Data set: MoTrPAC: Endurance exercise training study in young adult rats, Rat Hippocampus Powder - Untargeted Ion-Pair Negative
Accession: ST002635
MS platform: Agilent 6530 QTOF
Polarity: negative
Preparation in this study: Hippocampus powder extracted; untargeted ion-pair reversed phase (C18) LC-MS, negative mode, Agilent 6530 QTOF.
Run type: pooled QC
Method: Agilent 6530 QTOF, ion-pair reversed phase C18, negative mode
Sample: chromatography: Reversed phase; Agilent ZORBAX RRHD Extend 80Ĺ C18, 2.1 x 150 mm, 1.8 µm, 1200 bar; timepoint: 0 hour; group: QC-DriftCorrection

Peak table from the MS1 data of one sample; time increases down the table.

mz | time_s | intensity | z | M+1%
832.042 | 800 | 1.1e3 | - | -
945.061 | 800 | 1.1e3 | - | -
614.031 | 800 | 9.9e2 | - | -
649.025 | 801 | 2.0e3 | - | -
619.027 | 801 | 2.0e3 | - | -
761.049 | 801 | 1.8e3 | - | -
767.055 | 801 | 1.7e3 | - | -
639.030 | 801 | 1.7e3 | - | -
857.045 | 801 | 1.5e3 | - | -
581.025 | 801 | 1.5e3 | - | -
641.030 | 801 | 1.4e3 | - | -
511.018 | 801 | 1.4e3 | - | -
985.007 | 801 | 1.4e3 | - | -
541.018 | 801 | 1.2e3 | - | -
711.045 | 802 | 2.4e3 | - | -
687.040 | 802 | 2.3e3 | 1 | 43
659.041 | 802 | 2.0e3 | - | -
845.051 | 802 | 2.0e3 | - | -
625.033 | 802 | 1.9e3 | - | -
655.026 | 802 | 1.8e3 | - | -
722.036 | 802 | 1.5e3 | - | -
696.046 | 802 | 1.2e3 | - | -
567.015 | 802 | 1.2e3 | - | -
919.059 | 802 | 1.1e3 | - | -
563.022 | 802 | 1.1e3 | - | -
838.045 | 802 | 1.0e3 | - | -
739.041 | 803 | 2.5e3 | - | -
821.042 | 803 | 2.1e3 | - | -
731.036 | 803 | 2.1e3 | - | -
611.032 | 803 | 2.0e3 | - | -
849.048 | 803 | 1.8e3 | - | -
643.042 | 803 | 1.8e3 | - | -
617.024 | 803 | 1.3e3 | - | -
674.042 | 803 | 1.2e3 | - | -
724.051 | 803 | 1.1e3 | - | -
718.050 | 803 | 1.1e3 | - | -
791.040 | 804 | 2.1e3 | - | -
843.044 | 804 | 2.1e3 | - | -
873.048 | 804 | 2.1e3 | - | -
831.045 | 804 | 2.0e3 | - | -
779.040 | 804 | 1.9e3 | - | -
679.039 | 804 | 1.9e3 | - | -
587.013 | 804 | 1.8e3 | - | -
653.038 | 804 | 1.6e3 | - | -
911.056 | 804 | 1.4e3 | - | -
909.055 | 804 | 1.3e3 | - | -
927.052 | 804 | 1.2e3 | - | -
644.028 | 804 | 1.1e3 | - | -
545.020 | 804 | 1.1e3 | - | -
915.065 | 804 | 1.1e3 | - | -
965.067 | 804 | 1.0e3 | - | -
826.033 | 804 | 9.8e2 | - | -
752.039 | 804 | 9.8e2 | - | -
651.031 | 805 | 2.2e3 | - | -
671.041 | 805 | 1.9e3 | - | -
871.048 | 805 | 1.9e3 | 1 | 62
913.064 | 805 | 1.6e3 | - | -
734.041 | 805 | 1.5e3 | - | -
678.030 | 805 | 1.4e3 | - | -
925.055 | 805 | 1.3e3 | - | -
714.040 | 805 | 1.2e3 | - | -
662.038 | 805 | 1.2e3 | - | -
1011.052 | 805 | 9.7e2 | - | -
697.039 | 806 | 2.4e3 | - | -
633.033 | 806 | 2.4e3 | 1 | 46
771.038 | 806 | 2.2e3 | - | -
721.041 | 806 | 2.1e3 | - | -
709.041 | 806 | 2.1e3 | - | -
631.030 | 806 | 1.9e3 | - | -
613.029 | 806 | 1.9e3 | - | -
861.046 | 806 | 1.9e3 | - | -
665.033 | 806 | 1.9e3 | - | -
883.053 | 806 | 1.8e3 | - | -
458.240 | 806 | 1.6e3 | - | -
882.060 | 806 | 1.4e3 | - | -
738.041 | 806 | 1.4e3 | - | -
937.062 | 806 | 1.4e3 | - | -
742.052 | 806 | 1.4e3 | - | -
641.040 | 806 | 1.2e3 | - | -
923.056 | 806 | 1.1e3 | - | -
100.933 | 806 | 1.1e3 | - | -
921.049 | 806 | 1.1e3 | - | -
835.050 | 807 | 2.3e3 | - | -
837.050 | 807 | 2.2e3 | - | -
514.285 | 807 | 2.1e3 | - | -
795.042 | 807 | 2.1e3 | - | -
825.047 | 807 | 2.0e3 | - | -
847.053 | 807 | 1.9e3 | - | -
875.056 | 807 | 1.8e3 | - | -
893.062 | 807 | 1.6e3 | - | -
895.062 | 807 | 1.6e3 | - | -
919.064 | 807 | 1.6e3 | - | -
899.056 | 807 | 1.6e3 | - | -
834.059 | 807 | 1.5e3 | - | -
650.034 | 807 | 1.1e3 | - | -
537.344 | 807 | 1.1e3 | - | -
555.354 | 808 | 3.5e3 | 1 | 39
851.047 | 808 | 2.3e3 | - | -
689.037 | 808 | 2.3e3 | - | -
821.055 | 808 | 2.2e3 | - | -
677.034 | 808 | 2.2e3 | - | -
623.028 | 808 | 2.0e3 | - | -
726.041 | 808 | 1.7e3 | - | -
790.049 | 808 | 1.6e3 | - | -
923.073 | 808 | 1.2e3 | - | -
652.032 | 808 | 1.2e3 | - | -
949.086 | 808 | 1.1e3 | - | -
860.040 | 808 | 1.1e3 | - | -
676.047 | 808 | 1.1e3 | - | -
963.074 | 808 | 1.0e3 | - | -
745.041 | 809 | 2.8e3 | - | -
809.040 | 809 | 2.6e3 | - | -
316.921 | 809 | 2.6e3 | - | -
669.031 | 809 | 2.3e3 | 1 | 55
723.040 | 809 | 2.3e3 | - | -
659.035 | 809 | 2.2e3 | 1 | 56
703.037 | 809 | 2.1e3 | 1 | 68
645.031 | 809 | 1.9e3 | - | -
855.056 | 809 | 1.9e3 | - | -
879.051 | 809 | 1.7e3 | - | -
760.039 | 809 | 1.6e3 | - | -
740.056 | 809 | 1.3e3 | - | -
927.066 | 809 | 1.3e3 | - | -
706.057 | 809 | 1.2e3 | - | -
947.065 | 809 | 1.2e3 | - | -
921.062 | 809 | 1.2e3 | - | -
729.040 | 810 | 2.8e3 | - | -
749.049 | 810 | 2.8e3 | - | -
767.045 | 810 | 2.6e3 | 1 | 49
785.048 | 810 | 2.5e3 | - | -
817.050 | 810 | 2.3e3 | - | -
603.035 | 810 | 2.0e3 | - | -
897.043 | 810 | 1.6e3 | - | -
742.042 | 810 | 1.4e3 | - | -
903.059 | 810 | 1.4e3 | - | -
632.026 | 810 | 1.3e3 | - | -
654.036 | 810 | 1.3e3 | - | -
515.082 | 810 | 1.3e3 | - | -
696.040 | 810 | 1.3e3 | - | -
814.053 | 810 | 1.3e3 | - | -
595.022 | 810 | 1.3e3 | - | -
971.057 | 810 | 1.0e3 | - | -
757.042 | 811 | 2.7e3 | - | -
803.045 | 811 | 2.6e3 | - | -
799.051 | 811 | 2.1e3 | - | -
849.057 | 811 | 2.1e3 | - | -
685.035 | 811 | 1.9e3 | 1 | 65
909.068 | 811 | 1.4e3 | - | -
772.043 | 811 | 1.4e3 | - | -
1027.925 | 811 | 1.4e3 | - | -
943.058 | 811 | 1.4e3 | - | -
694.049 | 811 | 1.2e3 | - | -
680.046 | 811 | 1.2e3 | - | -
644.035 | 811 | 1.2e3 | - | -
955.061 | 811 | 1.1e3 | - | -
658.037 | 811 | 1.1e3 | - | -
648.012 | 811 | 9.7e2 | - | -
326.122 | 812 | 3.8e3 | - | -
241.145 | 812 | 3.3e3 | - | -
759.040 | 812 | 2.7e3 | - | -
791.050 | 812 | 2.6e3 | 1 | 50
763.036 | 812 | 2.4e3 | 1 | 62
773.033 | 812 | 2.3e3 | - | -
705.040 | 812 | 2.2e3 | - | -
647.038 | 812 | 2.1e3 | - | -
857.053 | 812 | 1.9e3 | - | -
411.100 | 812 | 1.8e3 | - | -
942.950 | 812 | 1.7e3 | - | -
774.047 | 812 | 1.6e3 | - | -
913.067 | 812 | 1.5e3 | - | -
856.065 | 812 | 1.3e3 | - | -
664.031 | 812 | 1.2e3 | - | -
840.065 | 812 | 1.0e3 | - | -
959.060 | 812 | 1.0e3 | - | -
765.043 | 813 | 2.8e3 | - | -
741.042 | 813 | 2.7e3 | - | -
711.032 | 813 | 2.5e3 | - | -
827.045 | 813 | 2.4e3 | - | -
841.047 | 813 | 2.4e3 | - | -
831.056 | 813 | 2.2e3 | - | -
735.042 | 813 | 2.1e3 | - | -
863.055 | 813 | 2.0e3 | 1 | 65
885.061 | 813 | 1.9e3 | 1 | 70
665.040 | 813 | 1.9e3 | 1 | 62
881.070 | 813 | 1.9e3 | - | -
861.056 | 813 | 1.8e3 | - | -
629.033 | 813 | 1.7e3 | - | -
897.065 | 813 | 1.7e3 | - | -
790.060 | 813 | 1.6e3 | - | -
820.059 | 813 | 1.6e3 | - | -
722.049 | 813 | 1.5e3 | - | -
896.068 | 813 | 1.4e3 | - | -
1197.875 | 813 | 1.3e3 | - | -
433.081 | 813 | 1.3e3 | - | -
509.134 | 813 | 1.3e3 | - | -
933.062 | 813 | 1.2e3 | - | -
607.022 | 813 | 1.2e3 | - | -
900.072 | 813 | 1.1e3 | - | -
596.013 | 813 | 1.1e3 | - | -
908.080 | 813 | 9.9e2 | - | -
747.038 | 814 | 2.7e3 | 1 | 53
783.041 | 814 | 2.6e3 | - | -
739.046 | 814 | 2.6e3 | - | -
753.044 | 814 | 2.5e3 | 1 | 69
688.024 | 814 | 2.5e3 | - | -
725.038 | 814 | 2.3e3 | - | -
699.033 | 814 | 2.3e3 | - | -
839.052 | 814 | 2.3e3 | - | -
737.044 | 814 | 2.3e3 | - | -
693.038 | 814 | 2.2e3 | - | -
833.054 | 814 | 2.1e3 | - | -
518.058 | 814 | 2.1e3 | - | -
731.038 | 814 | 2.1e3 | - | -
891.055 | 814 | 1.9e3 | - | -
510.131 | 814 | 1.8e3 | - | -
649.024 | 814 | 1.8e3 | - | -
871.061 | 814 | 1.7e3 | - | -
736.050 | 814 | 1.6e3 | - | -
599.022 | 814 | 1.5e3 | - | -
532.112 | 814 | 1.5e3 | - | -
593.017 | 814 | 1.5e3 | - | -
852.056 | 814 | 1.4e3 | - | -
734.056 | 814 | 1.4e3 | - | -
587.019 | 814 | 1.4e3 | - | -
1112.900 | 814 | 1.3e3 | - | -
961.062 | 814 | 1.1e3 | - | -
447.135 | 815 | 4.2e3 | 1 | 29
715.039 | 815 | 3.1e3 | - | -
733.044 | 815 | 2.6e3 | - | -
811.045 | 815 | 2.3e3 | - | -
707.044 | 815 | 2.1e3 | - | -
717.040 | 815 | 1.9e3 | - | -
851.064 | 815 | 1.8e3 | - | -
879.063 | 815 | 1.7e3 | - | -
905.052 | 815 | 1.6e3 | - | -
828.060 | 815 | 1.6e3 | - | -
808.062 | 815 | 1.4e3 | - | -
818.050 | 815 | 1.3e3 | - | -
720.041 | 815 | 1.3e3 | - | -
772.060 | 815 | 1.3e3 | - | -
888.054 | 815 | 1.3e3 | - | -
872.047 | 815 | 1.2e3 | - | -
949.068 | 815 | 1.2e3 | - | -
656.044 | 815 | 9.9e2 | - | -
646.040 | 815 | 9.8e2 | - | -
789.048 | 816 | 2.6e3 | - | -
801.044 | 816 | 2.5e3 | 1 | 56
675.031 | 816 | 2.4e3 | - | -
829.051 | 816 | 2.2e3 | - | -
873.054 | 816 | 2.0e3 | - | -
702.056 | 816 | 2.0e3 | - | -
869.060 | 816 | 2.0e3 | - | -
643.030 | 816 | 1.8e3 | - | -
824.060 | 816 | 1.7e3 | - | -
637.021 | 816 | 1.7e3 | 1 | 53
877.067 | 816 | 1.7e3 | - | -
728.041 | 816 | 1.6e3 | - | -
786.057 | 816 | 1.6e3 | - | -
907.068 | 816 | 1.5e3 | - | -
710.045 | 816 | 1.5e3 | - | -
770.059 | 816 | 1.4e3 | - | -
571.011 | 816 | 1.0e3 | - | -
640.035 | 816 | 9.8e2 | - | -
775.044 | 817 | 2.8e3 | 1 | 59
771.047 | 817 | 2.5e3 | - | -
751.034 | 817 | 2.4e3 | - | -
445.200 | 817 | 2.4e3 | - | -
805.048 | 817 | 2.4e3 | - | -
819.050 | 817 | 2.3e3 | - | -
713.032 | 817 | 2.3e3 | - | -
707.033 | 817 | 2.1e3 | - | -
690.043 | 817 | 1.6e3 | - | -
636.021 | 817 | 1.5e3 | - | -
627.025 | 817 | 1.4e3 | - | -
597.020 | 817 | 1.4e3 | - | -
925.067 | 817 | 1.3e3 | - | -
929.062 | 817 | 1.2e3 | - | -
648.039 | 817 | 9.9e2 | - | -
691.039 | 818 | 2.4e3 | 1 | 62
809.047 | 818 | 2.2e3 | - | -
778.051 | 818 | 1.9e3 | - | -
859.046 | 818 | 1.8e3 | - | -
726.048 | 818 | 1.7e3 | - | -
844.053 | 818 | 1.6e3 | - | -
850.051 | 818 | 1.5e3 | - | -
591.007 | 818 | 1.4e3 | - | -
700.027 | 818 | 1.3e3 | - | -
694.037 | 818 | 1.3e3 | - | -
880.056 | 818 | 1.0e3 | - | -
650.036 | 818 | 1.0e3 | - | -
1166.696 | 819 | 3.2e3 | - | -
787.049 | 819 | 2.8e3 | - | -
783.057 | 819 | 2.4e3 | 1 | 61
756.054 | 819 | 1.7e3 | - | -
744.040 | 819 | 1.6e3 | - | -
822.045 | 819 | 1.5e3 | - | -
889.067 | 819 | 1.4e3 | - | -
864.069 | 819 | 1.4e3 | - | -
700.043 | 819 | 1.3e3 | - | -
575.020 | 819 | 1.3e3 | - | -
917.057 | 819 | 1.3e3 | - | -
674.048 | 819 | 1.2e3 | - | -
910.076 | 819 | 9.9e2 | - | -
892.069 | 819 | 9.8e2 | - | -
753.050 | 820 | 2.4e3 | - | -
807.047 | 820 | 2.3e3 | - | -
868.064 | 820 | 2.2e3 | - | -
657.027 | 820 | 1.7e3 | - | -
860.064 | 820 | 1.4e3 | - | -
647.044 | 820 | 1.4e3 | - | -
915.071 | 820 | 1.2e3 | - | -
601.019 | 820 | 1.1e3 | - | -
589.018 | 820 | 1.0e3 | - | -
277.181 | 821 | 3.5e3 | - | -
362.159 | 821 | 3.5e3 | - | -
737.037 | 821 | 2.6e3 | - | -
701.027 | 821 | 2.4e3 | - | -
825.055 | 821 | 2.3e3 | - | -
663.031 | 821 | 2.3e3 | - | -
758.038 | 821 | 2.2e3 | - | -
695.035 | 821 | 2.2e3 | - | -
843.059 | 821 | 2.1e3 | - | -
772.051 | 821 | 1.8e3 | - | -
814.056 | 821 | 1.7e3 | - | -
838.058 | 821 | 1.7e3 | - | -
672.047 | 821 | 1.6e3 | - | -
688.042 | 821 | 1.5e3 | - | -
730.039 | 821 | 1.4e3 | - | -
686.053 | 821 | 1.4e3 | - | -
866.059 | 821 | 1.4e3 | - | -
615.033 | 821 | 1.3e3 | - | -
621.019 | 821 | 1.3e3 | - | -
982.025 | 821 | 1.3e3 | - | -
743.039 | 822 | 2.5e3 | - | -
773.047 | 822 | 2.4e3 | - | -
359.185 | 822 | 2.1e3 | - | -
821.046 | 822 | 2.0e3 | - | -
665.031 | 822 | 1.9e3 | - | -
749.037 | 822 | 1.9e3 | - | -
681.027 | 822 | 1.8e3 | 1 | 56
812.043 | 822 | 1.8e3 | - | -
788.052 | 822 | 1.8e3 | - | -
810.051 | 822 | 1.6e3 | - | -
742.052 | 822 | 1.5e3 | - | -
724.038 | 822 | 1.5e3 | - | -
444.162 | 822 | 1.5e3 | - | -
659.023 | 822 | 1.4e3 | - | -
635.021 | 822 | 1.4e3 | - | -
746.047 | 822 | 1.4e3 | - | -
676.035 | 822 | 1.3e3 | - | -
585.005 | 822 | 1.3e3 | - | -
624.031 | 822 | 1.2e3 | - | -
684.034 | 822 | 1.0e3 | - | -
797.046 | 823 | 3.0e3 | 1 | 60
727.034 | 823 | 2.8e3 | - | -
777.042 | 823 | 2.5e3 | - | -
761.043 | 823 | 2.4e3 | - | -
795.038 | 823 | 2.3e3 | 1 | 66
755.039 | 823 | 2.3e3 | - | -
815.054 | 823 | 2.2e3 | - | -
871.050 | 823 | 2.2e3 | - | -
863.056 | 823 | 1.7e3 | - | -
708.038 | 823 | 1.7e3 | - | -
786.044 | 823 | 1.6e3 | - | -
738.050 | 823 | 1.6e3 | - | -
849.066 | 823 | 1.4e3 | - | -
617.022 | 823 | 1.3e3 | - | -
878.066 | 823 | 1.2e3 | - | -
901.065 | 823 | 1.2e3 | - | -
900.067 | 823 | 1.2e3 | - | -
389.309 | 823 | 1.1e3 | - | -
571.854 | 824 | 2.8e3 | - | -
779.049 | 824 | 2.5e3 | 1 | 62
813.049 | 824 | 2.3e3 | - | -
823.050 | 824 | 2.3e3 | - | -
769.048 | 824 | 2.0e3 | - | -
859.060 | 824 | 2.0e3 | - | -
782.044 | 824 | 1.8e3 | - | -
647.027 | 824 | 1.7e3 | - | -
818.064 | 824 | 1.6e3 | - | -
751.088 | 824 | 1.5e3 | - | -
870.062 | 824 | 1.5e3 | - | -
661.031 | 824 | 1.5e3 | - | -
764.052 | 824 | 1.4e3 | - | -
842.058 | 824 | 1.4e3 | - | -
678.047 | 824 | 1.4e3 | - | -
748.054 | 824 | 1.3e3 | - | -
702.039 | 824 | 1.3e3 | - | -
732.048 | 824 | 1.3e3 | - | -
848.074 | 824 | 1.3e3 | - | -
872.069 | 824 | 1.3e3 | - | -
884.071 | 824 | 1.2e3 | - | -
923.074 | 824 | 1.1e3 | - | -
915.058 | 824 | 9.7e2 | - | -
838.543 | 825 | 4.2e3 | 1 | 76
757.525 | 825 | 3.5e3 | - | -
709.032 | 825 | 2.5e3 | - | -
867.063 | 825 | 1.9e3 | - | -
800.059 | 825 | 1.7e3 | - | -
734.043 | 825 | 1.6e3 | - | -
